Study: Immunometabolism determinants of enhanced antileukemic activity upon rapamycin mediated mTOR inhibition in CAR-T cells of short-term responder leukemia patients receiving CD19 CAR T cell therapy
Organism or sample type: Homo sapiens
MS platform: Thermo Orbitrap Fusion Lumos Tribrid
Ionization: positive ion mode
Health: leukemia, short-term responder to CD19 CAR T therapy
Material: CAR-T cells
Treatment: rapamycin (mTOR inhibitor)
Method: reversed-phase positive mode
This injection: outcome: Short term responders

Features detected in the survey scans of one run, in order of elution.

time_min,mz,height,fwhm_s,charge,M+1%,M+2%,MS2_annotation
13.21,393.2860,2.4e7,4,1,23,3,C21H37N4O3+
13.21,421.3174,4.3e6,4,1,24,-,
13.22,415.2116,4.0e6,5,1,23,-,
13.22,398.2411,3.2e6,5,1,20,-,
13.24,311.1854,5.5e6,4,1,19,-,C17H27O5+
13.24,254.2115,2.8e6,4,1,16,-,C15H28NO2+
13.24,237.1851,2.6e6,6,1,15,-,C15H25O2+
13.27,329.0052,2.3e6,5,-,-,-,
13.27,327.0082,2.2e6,6,-,-,-,
13.32,122.0964,1.7e7,10,-,-,-,C8H12N+
13.45,432.2380,2.4e7,5,1,25,5,
13.45,460.2693,7.5e6,5,1,30,7,C26H38NO6+
13.45,409.1752,5.3e6,4,1,20,-,
13.45,404.2198,2.6e6,4,1,27,-,
13.45,446.2538,2.1e6,2,-,-,-,
13.46,415.2115,6.9e7,5,1,26,4,
13.46,387.1931,3.9e7,4,1,21,3,
13.46,437.1933,1.2e7,4,1,26,7,
13.46,119.0855,4.8e6,5,1,11,-,
13.46,331.1306,2.6e6,4,1,23,-,
13.46,281.1381,2.5e6,5,1,19,-,C15H21O5+
13.46,297.2426,2.4e6,6,1,18,-,C18H33O3+
13.62,227.2008,3.1e6,4,1,13,-,C14H27O2+
13.64,611.1570,3.1e6,4,1,26,-,
13.64,628.1838,2.4e6,4,1,26,-,
13.68,415.2117,1.2e7,7,1,28,3,
13.69,437.1936,3.5e6,6,1,25,-,
13.71,295.2271,3.6e6,9,1,20,-,C18H31O3+
13.81,359.2404,2.9e6,4,-,-,-,
13.82,354.2851,7.0e7,4,1,20,2,C17H40NO6+
13.87,664.3459,3.0e6,5,1,40,-,
13.88,200.2009,1.8e7,4,1,13,-,C12H26NO+
13.89,310.2591,3.5e6,4,1,13,-,C15H36NO5+
13.89,223.0639,3.0e6,4,-,-,-,
13.90,477.1802,6.9e6,4,1,21,-,
13.90,139.9879,3.1e6,57,-,-,-,
13.93,219.1956,6.7e6,4,1,14,-,
14.01,526.2928,2.1e6,5,1,33,-,LPE 22:6; C27H44NO7P [M+H]+
14.02,123.0997,2.6e6,53,-,-,-,
14.07,502.2930,5.8e6,4,1,24,-,
14.10,123.0804,7.3e6,115,-,-,-,C8H11O+
14.11,241.1984,7.3e6,57,-,-,-,
14.11,297.2427,4.5e6,5,1,16,-,C18H33O3+
14.14,200.2009,2.1e6,5,-,-,-,
14.16,139.9879,3.3e6,10,-,-,-,
14.19,271.2269,2.3e6,8,1,17,-,C16H31O3+
14.20,123.0804,7.8e6,7,-,-,-,C8H11O+
14.22,235.1695,3.4e6,4,1,17,-,
14.25,525.1803,2.1e6,3,1,29,-,
14.37,530.2881,2.9e6,4,1,21,-,C26H45NO8P+
14.40,123.0997,3.2e6,24,-,-,-,
14.42,701.5594,2.2e6,70,-,-,-,SM 34:2;O2; C39H77N2O6P [M+H]+
14.43,368.4251,2.2e6,4,1,31,-,
14.45,399.2508,8.6e6,5,1,19,-,C18H39O7P [M+H]+
14.49,139.9879,4.1e6,13,-,-,-,
14.50,269.2477,3.9e6,6,1,21,-,C17H33O2+
14.51,124.0868,1.5e7,2,-,-,-,
14.52,372.3472,2.5e6,4,1,28,-,C22H46NO3+
14.55,786.6005,1.2e7,94,-,-,-,PC 36:2; C44H84NO8P [M+H]+
14.55,760.5846,2.5e6,77,-,-,-,C42H82NO8P [M+H]+
14.55,149.0233,2.2e6,4,-,-,-,
14.55,279.1591,2.2e6,5,-,-,-,C16H23O4+
14.56,123.0804,9.1e6,19,-,-,-,C8H11O+
14.59,139.9878,4.0e6,4,-,-,-,
14.59,297.0827,2.5e6,4,-,-,-,
14.59,223.0638,2.1e6,5,-,-,-,
14.60,123.0997,4.5e6,11,-,-,-,
14.64,787.6041,5.8e6,82,-,-,-,
14.68,337.2738,2.2e6,10,1,25,-,C21H37O3+
14.70,268.0825,1.5e7,4,1,11,10,
14.74,139.9878,4.1e6,3,-,-,-,
14.75,122.0964,5.5e7,45,-,-,-,C8H12N+
14.77,139.9878,4.3e6,6,-,-,-,
14.78,111.0202,9.0e6,76,-,-,-,
14.84,339.2893,5.5e6,7,1,26,-,C21H39O3+
14.85,123.0997,4.8e6,10,-,-,-,
14.91,228.2324,7.6e6,5,1,16,-,C14H30NO+
14.92,338.3419,3.8e6,9,-,-,-,C22H44NO+
14.96,644.4946,3.1e6,6,1,40,-,
14.96,688.5209,2.3e6,5,1,31,-,
14.99,600.4685,4.2e6,6,1,37,-,
15.01,122.0964,7.1e7,18,-,-,-,C8H12N+
15.01,556.4419,4.9e6,5,1,30,-,
15.02,512.4157,5.6e6,5,1,29,-,C26H58NO8+
15.03,468.3894,5.8e6,5,1,28,-,C24H54NO7+
15.04,424.3635,5.1e6,6,1,23,-,
15.04,380.3371,2.3e6,5,-,-,-,
15.07,485.2899,2.1e6,4,1,43,-,
15.11,111.0202,7.4e6,10,-,-,-,
15.13,268.2456,5.7e6,43,-,-,-,
15.16,122.0965,7.4e7,4,-,-,-,C8H12N+
15.18,223.0639,1.0e7,4,-,-,-,
15.18,299.0621,6.1e6,4,1,24,16,
15.18,355.0700,5.4e6,5,1,26,18,
15.18,248.0590,4.4e6,4,-,-,-,
15.18,322.0779,2.7e6,4,-,-,-,
15.19,463.1308,1.4e7,4,1,43,25,
15.19,371.1012,1.4e7,4,1,32,20,
15.19,297.0828,1.2e7,4,1,20,11,
15.19,480.1573,9.1e6,4,1,42,24,
15.19,445.1202,7.6e6,5,1,40,29,
15.19,281.0511,3.8e6,4,1,18,-,
15.19,149.0449,2.3e6,4,-,-,-,
15.24,311.2947,3.5e6,8,1,20,-,
15.25,111.0202,7.8e6,7,-,-,-,
15.26,429.0889,2.5e6,10,1,36,-,
15.27,702.2135,2.8e7,8,1,68,57,
15.27,702.5360,3.1e6,6,1,44,-,
15.27,730.2447,2.1e6,7,1,72,53,
15.31,658.5102,4.5e6,6,1,40,-,
15.32,637.3053,5.6e7,3,1,34,7,
15.32,654.3319,2.0e7,3,1,36,7,
15.32,570.4575,9.7e6,6,1,35,-,C29H64NO9+
15.32,682.3631,8.6e6,3,1,38,-,
15.32,614.4838,6.4e6,6,1,37,-,
15.32,659.2873,2.2e6,4,1,43,-,
15.35,526.4313,1.4e7,5,1,33,-,C27H60NO8+
15.36,482.4050,1.6e7,6,1,27,-,
15.38,438.3791,1.2e7,6,1,27,-,C23H52NO6+
15.38,118.0651,2.2e6,172,-,-,-,
15.39,663.4539,5.9e7,20,1,47,11,
15.39,708.5114,1.6e7,21,1,52,-,
15.39,680.4803,1.1e7,21,-,-,-,C42H67NO4P+
15.39,394.3527,5.6e6,6,1,26,-,C21H48NO5+
15.39,607.3911,3.4e6,16,1,50,-,
15.40,379.3207,2.3e6,10,1,31,-,
15.40,122.1004,2.1e6,4,-,-,-,
15.41,110.0200,2.1e6,38,-,-,-,
15.43,681.4838,5.2e6,22,-,-,-,
15.43,522.5974,2.9e6,4,1,36,-,
15.43,710.5181,2.5e6,18,1,22,-,
15.43,182.9852,2.3e6,94,-,-,-,
15.49,138.0913,2.5e7,40,-,-,-,C8H12NO+
15.49,363.3259,2.2e6,8,-,-,-,
15.50,111.0202,1.1e7,14,-,-,-,
15.50,381.3363,6.4e6,7,1,25,-,C24H45O3+
15.50,100.5099,3.1e6,35,-,-,-,
15.50,630.1741,2.3e6,4,1,54,-,
15.50,426.3945,2.3e6,8,1,39,-,
15.51,122.0964,1.1e8,2,-,-,-,C8H12N+
15.52,683.3474,5.2e6,4,1,46,-,
15.52,700.3737,2.8e6,4,-,-,-,
15.52,728.4052,2.2e6,4,-,-,-,
15.53,184.9856,5.0e6,44,-,-,-,
15.53,121.1012,2.6e6,160,-,-,-,C9H13+
15.56,850.2507,1.3e7,12,1,84,72,
15.56,139.9879,5.9e6,53,-,-,-,
15.56,112.0179,4.2e6,102,-,-,-,
15.59,111.0202,1.1e7,15,-,-,-,
15.59,377.2293,2.1e6,5,-,-,-,
15.60,270.2792,6.7e6,5,1,20,-,C17H36NO+
15.60,141.9833,2.2e6,108,-,-,-,
15.61,256.2635,8.1e6,5,1,20,-,C16H34NO+
15.62,123.0803,1.3e7,62,1,10,-,C8H11O+
15.62,998.2876,3.7e6,27,-,-,-,
15.62,137.0961,3.7e6,168,-,-,-,C9H13O+
15.62,672.5262,2.2e6,5,1,37,-,
15.63,318.1913,3.7e6,122,-,-,-,C15H28NO6+
15.63,139.0753,2.5e6,178,-,-,-,C8H11O2+
15.63,274.1650,2.2e6,111,-,-,-,
15.64,169.0859,3.3e6,169,-,-,-,C9H13O3+
15.64,1000.2868,3.0e6,25,1,70,44,
15.64,628.4998,2.9e6,6,1,36,-,
15.64,392.2280,2.5e6,94,1,26,-,
15.64,290.1601,2.3e6,78,-,-,-,
15.64,324.2018,2.1e6,103,-,-,-,C14H30NO7+
15.65,584.4732,3.8e6,6,1,41,-,
15.65,380.2279,2.4e6,97,-,-,-,C17H34NO8+
15.66,540.4471,5.5e6,6,1,34,-,
15.68,336.2018,3.5e6,120,-,-,-,C15H30NO7+
15.68,362.2174,2.8e6,94,1,24,-,C17H32NO7+
15.68,320.2069,2.5e6,102,-,-,-,
15.69,496.4207,7.6e6,6,1,30,-,
15.69,179.1067,2.6e6,178,-,-,-,C11H15O2+
15.70,452.3946,8.2e6,6,1,30,-,
15.70,408.3685,4.8e6,6,1,33,-,
15.71,999.2883,3.6e6,23,-,-,-,
15.76,554.1757,5.9e7,4,1,48,31,
15.76,371.1011,5.3e7,4,1,31,17,
15.76,355.0699,2.2e7,4,1,30,17,
15.76,223.0639,9.8e6,3,-,-,-,
15.76,582.2070,6.4e6,5,1,50,37,
15.76,248.0590,5.6e6,4,-,-,-,
15.76,537.1493,5.0e6,5,-,-,-,
15.76,519.1386,4.6e6,3,1,49,25,
15.76,538.1501,2.9e6,3,-,-,-,
15.76,299.0619,2.8e6,4,-,-,-,
15.76,297.0827,2.3e6,4,-,-,-,
15.76,559.1310,2.1e6,3,1,54,-,
15.77,445.1200,3.3e6,4,1,32,20,
15.77,111.0804,2.2e6,148,-,-,-,
15.77,550.6285,1.3e7,5,1,39,9,
15.79,150.0913,2.1e6,107,-,-,-,
15.80,111.0202,7.8e6,5,-,-,-,
15.81,124.0868,4.5e7,2,-,-,-,
15.87,123.0997,1.2e7,103,1,6,-,
15.87,647.4225,3.0e6,10,1,54,-,
15.88,376.2329,2.9e6,95,-,-,-,C18H34NO7+
15.88,404.2644,2.3e6,66,-,-,-,
15.89,144.9821,7.1e7,31,1,5,45,
